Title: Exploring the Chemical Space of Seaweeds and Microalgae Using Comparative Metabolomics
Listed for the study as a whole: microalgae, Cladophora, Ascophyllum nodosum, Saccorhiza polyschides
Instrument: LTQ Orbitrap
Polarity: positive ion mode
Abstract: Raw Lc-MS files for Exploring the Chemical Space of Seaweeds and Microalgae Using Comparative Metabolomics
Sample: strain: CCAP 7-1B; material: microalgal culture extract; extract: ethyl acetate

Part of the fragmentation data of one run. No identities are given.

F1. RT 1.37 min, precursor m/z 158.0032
50.9722,59
60.0676,47
70.0060,70
87.9593,57
97.0077,111
106.9920,210
112.1115,54
118.1151,55
125.0025,135
125.8582,48
136.9992,53
148.0912,53
158.0027,1000

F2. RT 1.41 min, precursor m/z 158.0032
51.9211,51
67.0461,55
79.0335,51
85.9251,54
90.0809,48
97.0077,131
104.8700,52
106.9919,167
113.0005,49
119.0372,49
123.0456,49
125.0028,117
146.8417,48
158.0027,1000

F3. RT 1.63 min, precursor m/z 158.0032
53.0618,45
97.0078,140
99.9465,50
106.9920,269
111.9441,51
119.9833,55
125.0025,207
132.1481,52
158.0028,1000

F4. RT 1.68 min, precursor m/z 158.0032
55.9274,53
61.9717,57
63.9730,53
78.9970,76
85.9753,57
97.0075,106
106.0114,65
106.0675,55
106.9920,287
110.8957,59
125.0026,163
143.1170,53
153.9796,52
158.0028,1000

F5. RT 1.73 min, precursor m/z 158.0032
56.9566,55
58.0070,57
70.0085,68
75.0865,50
83.8700,54
88.0725,50
90.0142,49
97.0079,148
99.8974,64
106.9921,273
125.0027,124
125.1058,62
132.0212,55
158.0027,1000

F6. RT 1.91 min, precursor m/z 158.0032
51.9044,58
67.0072,58
79.9282,63
95.0147,61
97.0077,138
105.8512,53
106.9921,223
107.9075,62
110.9777,59
125.0026,178
158.0028,1000

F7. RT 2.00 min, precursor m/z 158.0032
52.9269,57
54.9753,49
72.9261,47
78.9970,66
80.0251,57
97.0078,123
106.9921,136
108.8586,45
119.8783,48
125.0028,115
143.8196,59
144.0456,46
144.0630,50
158.0027,1000

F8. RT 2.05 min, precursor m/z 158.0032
78.9971,77
90.9324,62
94.1090,76
94.1240,61
97.0075,169
99.8721,64
101.1138,60
101.9733,60
106.9920,238
116.0412,73
125.0026,158
144.9853,58
156.1483,59
158.0028,1000

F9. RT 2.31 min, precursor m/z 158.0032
53.0562,56
58.9179,53
60.0356,55
78.9973,86
84.0503,57
92.0157,65
97.0075,132
106.9920,327
122.0635,53
125.0025,170
158.0027,1000

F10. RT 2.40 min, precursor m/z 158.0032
54.9627,45
60.0715,56
68.0950,49
84.9178,56
97.0076,194
106.9922,237
112.0372,60
121.8964,63
125.0027,134
128.9885,53
134.0669,57
137.1700,68
158.0029,1000

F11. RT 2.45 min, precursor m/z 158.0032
50.9010,53
65.8840,49
78.9971,90
97.0079,109
106.9921,247
121.8520,57
125.0024,150
147.0111,51
158.0028,1000

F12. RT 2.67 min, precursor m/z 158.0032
67.9893,78
78.9972,80
97.0077,184
99.0925,63
106.9921,253
113.0188,58
122.9190,70
125.0026,145
145.9656,74
149.1069,63
155.8982,51
155.9005,51
158.0028,1000

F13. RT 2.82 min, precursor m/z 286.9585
98.9845,87
125.0001,217
160.9770,217
162.9739,102
186.9923,109
188.9887,96
204.7803,512
222.9688,425
224.9658,1000
251.8490,110
258.1590,106
258.2821,88
284.0671,238
286.9579,141

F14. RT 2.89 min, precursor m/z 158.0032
61.9161,47
78.9972,83
79.0089,50
94.9902,50
97.0079,113
106.9920,232
125.0027,165
138.8479,66
156.0667,64
158.0028,1000

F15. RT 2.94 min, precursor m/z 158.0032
58.0903,55
70.0023,54
76.0587,59
78.9971,91
82.0195,60
97.0076,144
106.9924,203
111.0987,65
114.1244,54
117.9791,65
120.9808,62
125.0027,168
129.9333,60
158.0029,1000

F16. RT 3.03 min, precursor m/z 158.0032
75.0417,66
80.1025,58
97.0076,162
103.1019,56
106.9919,265
125.0027,115
125.9809,51
131.0139,62
138.1314,49
138.8772,57
156.0421,51
158.0028,1000

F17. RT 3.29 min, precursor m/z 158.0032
71.9845,67
78.9969,72
89.9583,53
97.0079,102
97.0788,58
106.9920,243
124.0471,69
125.0025,147
134.8257,53
145.1185,64
158.0028,1000

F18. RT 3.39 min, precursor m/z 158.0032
53.0600,51
74.0175,57
76.0574,66
91.0123,74
94.0605,62
106.9920,244
125.0028,153
134.9604,65
150.1716,62
151.1969,65
158.0028,1000

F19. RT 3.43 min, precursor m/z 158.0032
52.0809,51
78.9975,59
97.0079,145
106.9920,222
115.9588,56
125.0026,152
158.0028,1000

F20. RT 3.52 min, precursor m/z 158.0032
62.0379,65
69.0661,57
71.0166,76
71.0768,59
74.0824,55
79.9502,67
92.9452,58
97.0076,141
106.9921,231
118.1025,64
125.0027,149
136.9576,82
151.9187,62
158.0028,1000

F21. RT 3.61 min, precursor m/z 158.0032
78.9970,72
97.0078,113
99.8545,55
106.9920,263
107.0918,45
111.9422,55
125.0026,142
132.8456,53
133.1721,48
137.9758,48
158.0029,1000

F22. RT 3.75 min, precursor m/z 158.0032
54.0324,62
61.0445,60
78.9973,78
82.0111,52
86.9099,63
97.0077,111
104.0553,62
104.9722,55
106.9921,304
123.9643,59
125.0026,176
148.1268,57
153.8522,63
158.0029,1000

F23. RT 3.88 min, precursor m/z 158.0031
55.9518,57
62.0831,67
64.9369,54
83.0520,59
97.0077,112
106.9921,247
114.9958,60
115.9022,61
125.0027,98
125.8561,69
127.8942,58
133.1110,62
154.8899,50
158.0028,1000

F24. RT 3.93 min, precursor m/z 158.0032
51.0233,52
52.0817,67
56.0292,59
60.0082,65
61.9729,66
64.9847,61
97.0076,117
106.9921,278
113.0644,72
114.9186,62
125.0024,189
158.0028,1000

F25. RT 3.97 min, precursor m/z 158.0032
78.9970,58
84.0356,47
91.0136,48
103.8950,52
106.9921,211
107.9295,45
125.0028,150
158.0028,1000

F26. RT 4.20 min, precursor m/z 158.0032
65.0065,57
78.9970,66
81.0072,56
82.0353,64
97.0076,104
101.0946,66
106.9921,250
107.9084,59
115.1136,65
118.1059,63
121.1297,56
125.0029,83
125.8491,72
158.0028,1000

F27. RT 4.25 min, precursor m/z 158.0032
57.9562,55
78.9970,62
97.0079,85
98.1270,57
100.9445,57
106.9921,199
107.8772,57
110.0640,59
118.1059,52
122.8761,71
125.0028,123
146.0053,58
149.1371,61
158.0029,1000

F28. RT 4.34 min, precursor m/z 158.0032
55.0861,53
63.0694,56
70.0089,86
78.9968,65
86.1014,46
86.1027,47
106.9923,160
121.8815,55
125.0026,145
126.1190,47
130.8331,56
140.1124,59
158.0029,1000

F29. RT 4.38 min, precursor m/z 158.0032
52.9263,50
78.9972,80
97.0078,99
106.9920,215
112.9466,58
113.9922,59
118.1118,56
125.0024,130
147.8359,52
158.0028,1000

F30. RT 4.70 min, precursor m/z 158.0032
61.8914,66
63.0824,63
72.0232,69
73.0651,61
74.9286,56
82.0232,70
93.8949,64
97.0078,123
104.9602,64
106.9920,218
119.1578,65
125.0026,122
142.9035,69
158.0029,1000

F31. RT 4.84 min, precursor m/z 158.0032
59.9885,57
64.0925,65
73.0683,59
78.9970,84
83.0315,62
97.0080,98
106.9922,139
111.9616,77
113.9688,63
125.0026,154
125.8564,70
128.8249,61
138.9877,56
158.0029,1000

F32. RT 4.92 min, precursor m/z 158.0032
57.9162,46
70.0094,55
78.9970,61
96.9258,51
97.0077,84
106.9920,214
111.0131,48
125.0026,123
125.8409,66
146.9785,50
158.0028,1000

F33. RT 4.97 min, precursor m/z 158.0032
55.0498,69
62.9704,52
86.9336,56
97.0076,92
101.9920,51
106.9921,251
114.1449,60
115.9270,63
119.8362,83
125.0026,157
125.8412,74
158.0028,1000

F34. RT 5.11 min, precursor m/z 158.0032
77.0199,63
89.0762,68
97.0078,106
98.9620,57
102.9712,73
106.9921,156
125.0027,148
126.1578,65
131.9761,59
133.0857,66
158.0028,1000

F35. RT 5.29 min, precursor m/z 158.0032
66.0977,68
73.0894,63
78.9970,79
81.0138,70
85.8858,86
95.9837,59
97.0077,129
100.1142,60
106.9920,191
125.0025,142
125.8469,68
127.9218,69
129.9239,68
158.0027,1000

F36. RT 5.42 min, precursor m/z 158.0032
52.0672,64
55.9756,53
60.0088,67
63.0294,62
66.0056,63
73.8948,60
78.0446,81
78.9973,74
97.0079,102
106.9920,272
125.0028,62
125.8399,73
158.0028,1000

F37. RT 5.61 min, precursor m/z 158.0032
54.9937,51
62.0677,55
71.0167,66
106.9920,178
125.0026,154
143.9390,56
155.8196,56
158.0029,1000

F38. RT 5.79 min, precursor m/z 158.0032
57.9557,60
74.0828,55
78.9970,71
97.0074,115
106.9919,221
109.9819,60
114.9959,65
125.0026,169
126.9045,57
158.0028,1000

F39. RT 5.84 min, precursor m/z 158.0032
65.9461,59
69.0353,82
80.9186,67
97.0077,103
105.0453,64
106.9921,187
108.1449,74
125.0024,146
144.9168,69
158.0028,1000

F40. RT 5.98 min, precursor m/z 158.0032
78.9961,63
82.9689,64
89.0479,63
97.0075,123
99.0309,87
106.9920,211
113.0237,72
118.8569,66
125.0026,142
135.8807,75
140.9692,83
151.9387,64
158.0028,1000

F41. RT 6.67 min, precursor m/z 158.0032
66.0770,69
78.9970,85
96.8977,86
97.0074,85
104.1012,68
106.9921,182
114.0012,76
121.9271,67
125.0025,130
127.8845,71
132.9208,71
137.9560,69
150.0037,75
158.0028,1000

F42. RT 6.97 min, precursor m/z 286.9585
67.9603,71
125.0000,245
160.9767,224
186.9918,192
188.9886,83
195.0874,108
199.0312,120
204.7653,516
222.9686,405
224.9657,1000
258.0573,74
283.9995,71
284.0670,224
286.9572,97

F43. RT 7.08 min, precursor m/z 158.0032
50.0292,62
52.0791,53
62.0036,60
77.9813,59
81.0138,62
92.1117,63
97.0079,113
105.1339,69
106.9920,201
110.0107,60
120.1269,64
122.1246,68
125.0026,122
158.0027,1000

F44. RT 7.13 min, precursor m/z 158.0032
72.0346,68
83.9810,71
97.0075,154
106.9919,199
120.1057,72
125.0026,143
136.8194,72
141.0831,68
158.0028,1000

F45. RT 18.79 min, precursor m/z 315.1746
117.0699,1000
137.1708,61
142.0166,72
161.1956,67
165.0696,59
193.1010,212
258.1446,100
258.2216,78
258.2916,65
260.8329,58
266.9799,67
274.2568,63
284.0664,196
290.8453,59

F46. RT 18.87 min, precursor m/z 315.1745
104.9895,62
117.0700,1000
193.1009,217
204.8279,64
211.0887,62
212.0351,67
233.9639,71
239.0852,65
251.8749,71
258.1109,63
258.2320,67
258.3141,75
274.2479,85
284.0670,216

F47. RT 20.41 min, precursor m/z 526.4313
130.1536,47
139.0392,54
204.8341,61
237.2636,60
247.1939,56
257.2530,48
258.1172,73
258.1532,70
258.2035,49
265.2756,55
284.0659,195
327.2006,1000
353.3641,49
472.4690,63

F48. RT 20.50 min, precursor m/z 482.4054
125.8400,71
161.1780,63
191.2269,73
204.8367,66
258.1747,110
283.1746,1000
284.0661,242
328.9389,81
383.4261,62
383.6545,64
391.2831,269
421.7995,59
454.4402,67
472.3976,73

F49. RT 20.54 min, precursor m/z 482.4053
127.1331,53
129.8766,57
143.8131,71
204.8361,83
258.2030,75
258.2700,89
277.3403,55
279.8061,57
283.1747,1000
284.0658,196
285.8932,58
373.2939,68
391.2838,216
418.5006,90

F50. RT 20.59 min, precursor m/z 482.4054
121.8957,63
165.0500,64
251.8393,81
258.1167,89
262.2203,64
283.1746,1000
284.0661,231
328.7335,71
387.7758,76
390.3667,71
391.2834,262
437.0626,67
472.4541,73
478.0228,70

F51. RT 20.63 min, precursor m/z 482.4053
182.7977,61
201.2584,64
224.1896,87
249.9445,64
251.8383,80
258.1600,110
274.2778,72
283.1746,1000
284.0667,195
294.6866,61
306.0219,67
411.2030,70
433.9333,60
472.4896,93

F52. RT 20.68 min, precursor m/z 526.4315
198.9811,77
244.2980,57
258.1922,58
258.2292,64
258.2452,65
275.0974,56
282.1254,56
284.0668,182
291.8932,60
327.2007,1000
342.6656,54
373.3104,75
391.2840,166
484.4974,53

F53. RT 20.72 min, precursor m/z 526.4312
204.8287,86
243.9639,48
258.2082,48
274.2480,69
284.0660,186
302.3559,61
305.8325,50
327.2007,1000
373.2790,71
384.8249,49
391.2828,195
418.4862,82
464.9895,49
472.4301,49

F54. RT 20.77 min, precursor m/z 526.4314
148.1906,57
204.8285,72
249.8893,62
251.8237,76
258.0713,68
284.0663,170
327.2005,1000
328.9105,76
335.0309,83
344.8893,60
373.2890,58
391.2833,251
418.4980,75
462.8171,57

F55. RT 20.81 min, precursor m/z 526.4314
144.1040,54
177.0879,53
192.1137,56
204.8197,64
207.8224,61
258.1532,78
258.1935,65
284.0669,190
324.8947,57
327.2007,1000
335.0232,54
468.4765,56
513.0750,59
515.1673,59

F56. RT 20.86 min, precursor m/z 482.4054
198.9588,79
251.8052,68
258.1695,62
258.2012,64
274.2800,89
283.1748,1000
284.0658,197
328.8908,93
373.3246,61
389.4792,83
398.4086,63
401.1498,58
461.9866,60
472.4928,108

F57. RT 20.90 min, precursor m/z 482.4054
161.1797,51
198.9687,78
204.7592,56
249.9010,67
251.8185,71
258.1559,59
258.2021,61
283.1748,1000
284.0660,180
307.9780,59
328.9060,57
391.2841,238
469.8757,53
472.4709,60

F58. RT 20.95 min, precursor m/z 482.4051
161.8313,53
191.1938,50
193.7994,50
204.8285,65
214.8686,52
251.8022,62
258.1528,51
283.1751,1000
284.0664,176
340.2198,46
353.1849,48
367.9394,48
391.2843,287
472.4930,63

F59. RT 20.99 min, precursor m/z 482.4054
142.9936,78
184.2308,69
187.9706,77
239.8839,67
251.8102,79
258.1602,83
258.2701,70
283.1744,1000
284.0663,262
328.8952,84
391.2830,194
447.6707,90
466.2611,68
472.4780,112

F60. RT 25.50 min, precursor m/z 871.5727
258.1800,54
258.2058,61
284.0672,144
373.2854,60
391.2821,144
463.4543,48
472.3334,52
524.5403,46
537.5371,55
593.2758,83
644.8002,92
734.5037,53
823.8526,46
871.5703,1000

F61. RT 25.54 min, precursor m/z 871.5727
249.8937,60
258.1673,48
284.0659,125
391.2838,142
418.5037,57
428.1534,46
472.4541,59
533.2547,68
593.2746,64
644.8201,51
805.2624,57
839.9156,46
847.9673,47
871.5711,1000

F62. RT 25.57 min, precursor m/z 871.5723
249.8940,59
251.8820,50
258.1843,57
274.2584,47
284.0661,129
391.2840,118
418.5092,50
472.4529,64
533.2537,46
593.2762,91
644.8201,97
715.6726,53
840.7993,68
871.5704,1000

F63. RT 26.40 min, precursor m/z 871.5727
257.9855,308
258.0670,409
258.2787,337
284.0665,1000
391.2834,663
447.7116,434
472.4706,476
537.5589,375
594.2886,389
644.1178,301
644.7015,715
727.6905,291
839.9386,434
840.8005,482

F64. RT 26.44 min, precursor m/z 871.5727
249.9137,391
251.8393,325
258.1191,309
258.1353,484
284.0670,989
391.2827,1000
423.4290,296
533.2551,299
594.2781,524
605.3856,338
644.7098,638
805.2894,421
840.7819,458
845.9260,338

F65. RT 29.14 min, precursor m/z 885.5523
258.2092,79
258.2661,127
284.0667,230
284.2600,78
328.9727,71
372.7018,75
418.4745,87
472.4201,130
505.4984,77
644.7822,138
747.0229,70
767.8206,77
773.8409,77
885.5494,1000

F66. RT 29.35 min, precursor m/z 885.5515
258.0788,83
258.1998,82
274.2495,83
284.0657,224
326.9855,67
328.8926,71
332.8863,68
418.4922,91
526.4486,69
607.2653,72
644.7426,151
748.4414,66
853.4007,81
885.5496,1000

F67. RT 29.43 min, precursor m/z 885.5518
258.1944,83
258.2325,84
284.0661,244
360.6830,75
373.2626,76
472.4126,82
526.9131,70
552.2946,71
644.7102,130
691.3648,72
736.7188,71
748.6051,77
826.0441,68
885.5494,1000

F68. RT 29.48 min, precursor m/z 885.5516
258.1838,68
258.2055,87
284.0660,245
334.7269,69
335.0213,82
418.4889,100
472.4389,83
479.3528,78
617.0352,71
644.7239,94
751.1014,79
805.4172,88
840.8055,81
885.5488,1000

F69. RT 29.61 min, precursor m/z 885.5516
258.1650,78
284.0665,231
287.1922,61
357.6585,61
373.2709,78
447.7068,67
487.8423,57
526.1360,66
559.9377,69
611.9067,64
644.6849,114
715.6174,73
840.8496,88
885.5490,1000

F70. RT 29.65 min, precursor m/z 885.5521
274.2302,64
284.0665,206
302.3398,65
328.9232,60
372.2790,60
418.4569,72
486.2225,64
615.8682,60
644.6880,94
679.6042,58
745.0723,57
805.4470,86
882.2833,76
885.5503,1000

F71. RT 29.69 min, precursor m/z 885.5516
258.1252,108
283.8369,68
284.0662,219
328.9081,80
335.0124,81
382.1733,69
472.4147,78
489.1021,74
644.6586,145
702.2884,83
715.6217,90
749.3515,81
840.8175,73
885.5498,1000

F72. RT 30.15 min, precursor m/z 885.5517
236.1845,67
258.2591,73
284.0663,256
373.2978,93
418.5077,78
472.4561,131
644.7307,112
767.4180,74
805.4556,131
839.8978,72
840.8138,107
842.0604,68
877.7757,68
885.5496,1000

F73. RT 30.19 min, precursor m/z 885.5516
258.2131,102
284.0662,211
334.8699,87
373.2975,93
418.5099,95
472.4567,108
569.8049,63
644.7247,127
646.8790,82
690.2724,71
707.3746,70
800.4299,75
805.4493,92
885.5501,1000

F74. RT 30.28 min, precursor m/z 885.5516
249.8848,74
284.0666,207
302.3605,106
328.9372,74
335.0301,75
346.2878,70
363.0037,74
391.3339,81
486.4833,70
644.7195,151
715.6524,74
748.3555,69
840.8229,68
885.5491,1000

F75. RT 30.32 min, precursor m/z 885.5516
258.1907,62
258.2666,60
264.7114,57
284.0663,200
337.2250,58
373.2977,74
391.3355,83
391.7003,71
418.5059,83
497.5362,65
617.0876,62
644.7228,107
805.4534,74
885.5494,1000

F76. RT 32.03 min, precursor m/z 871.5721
284.0661,1000
328.9867,310
332.2141,320
335.0633,396
373.3242,590
472.4890,424
534.2686,333
594.2772,665
617.1285,377
644.8124,796
740.9913,309
819.1496,459
828.2151,370
866.3135,354

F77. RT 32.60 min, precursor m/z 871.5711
232.9770,335
258.1862,417
258.2682,376
284.0667,1000
328.9732,422
376.6646,320
452.0251,357
472.4756,522
537.5699,431
554.3740,328
594.2742,501
644.7857,646
663.3555,336
805.4495,562

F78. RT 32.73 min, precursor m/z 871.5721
258.1828,334
258.3099,385
284.0664,1000
328.9524,409
373.3086,294
384.7112,286
418.5145,329
472.4637,408
593.2717,286
594.2753,625
617.0887,312
644.7496,602
715.6697,302
840.8425,405

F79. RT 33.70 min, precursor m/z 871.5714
258.2079,456
284.0668,1000
328.9679,379
401.2559,348
447.7620,418
464.1038,336
472.4911,354
543.0771,412
584.5363,419
644.7844,624
655.5587,389
670.2233,337
749.8796,411
805.4673,637

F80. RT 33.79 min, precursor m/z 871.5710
249.9053,373
251.8560,344
258.1683,279
284.0664,1000
335.0549,418
472.4758,462
495.5022,284
584.3194,359
644.7476,520
653.6319,283
715.7118,410
805.4603,413
839.9575,308
840.8389,447

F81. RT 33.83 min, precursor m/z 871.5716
257.9591,317
258.1129,366
258.2246,509
274.2846,411
284.0663,1000
373.3309,382
472.4966,491
537.5970,496
563.9504,312
631.5946,327
644.7508,583
644.9941,312
803.1843,316
805.4727,395

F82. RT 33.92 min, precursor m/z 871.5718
249.8956,315
258.1786,282
274.2617,366
284.0667,1000
328.9488,350
472.4627,407
520.0586,306
537.5515,355
617.0916,413
644.7388,524
805.4657,444
815.2538,297
839.9265,329
840.7856,336

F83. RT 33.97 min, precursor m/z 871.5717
258.2610,456
274.2750,415
284.0667,1000
335.0547,350
452.3864,325
601.0887,329
608.0389,335
644.7682,593
668.0496,320
715.7081,335
750.0096,351
839.9337,310
840.9511,313
844.9642,310

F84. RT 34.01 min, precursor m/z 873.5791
251.8563,90
258.1793,84
274.2677,60
284.0666,191
328.9537,67
418.5116,75
472.4642,92
528.4226,56
571.0804,57
587.9831,81
594.2773,76
644.7502,93
707.0817,57
873.5770,1000

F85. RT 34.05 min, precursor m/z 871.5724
258.1973,373
260.1037,308
280.7504,342
284.0667,1000
293.0226,343
294.9206,312
328.9631,414
360.7846,346
428.3594,315
472.4735,460
560.7471,310
644.7647,502
703.9112,332
729.7250,325

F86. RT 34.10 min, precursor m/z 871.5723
274.2513,298
282.8801,317
284.0661,1000
322.9108,301
407.4842,318
452.3515,297
472.4344,347
537.5298,358
593.4657,321
644.7763,520
687.6597,297
805.4709,536
819.1648,309
839.8947,473

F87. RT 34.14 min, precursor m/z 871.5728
249.9070,358
258.1880,295
258.1952,290
284.0662,1000
340.6768,288
454.2217,281
472.4796,377
492.9959,259
644.7469,523
776.3779,264
793.1872,283
805.4703,265
811.0989,264
840.8168,317

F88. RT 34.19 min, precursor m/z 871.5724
258.1160,356
258.1653,361
275.3270,335
284.0665,1000
295.9729,346
350.2305,324
373.3309,441
374.2820,364
590.2875,340
644.7183,442
733.7817,320
750.1295,350
805.4674,438
819.8402,362

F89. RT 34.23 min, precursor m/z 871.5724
251.8499,359
258.0341,363
258.2059,412
284.0662,1000
302.3705,265
328.9449,293
373.2953,329
397.2530,264
397.4037,265
418.5043,322
644.7320,543
769.8006,269
788.8744,305
839.8858,314

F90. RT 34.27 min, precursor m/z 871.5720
249.9146,321
251.8438,302
258.1793,337
284.0666,1000
328.9321,307
435.3305,287
472.4960,458
499.7152,279
527.9833,288
595.2802,361
644.7122,572
715.7293,336
771.2056,309
840.8024,379

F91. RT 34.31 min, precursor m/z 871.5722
230.0092,246
258.1809,325
258.2095,302
258.2269,292
284.0666,1000
284.1630,315
286.9433,315
297.3438,290
302.3783,264
376.0130,318
418.5056,524
468.8428,279
644.7445,546
683.9235,317
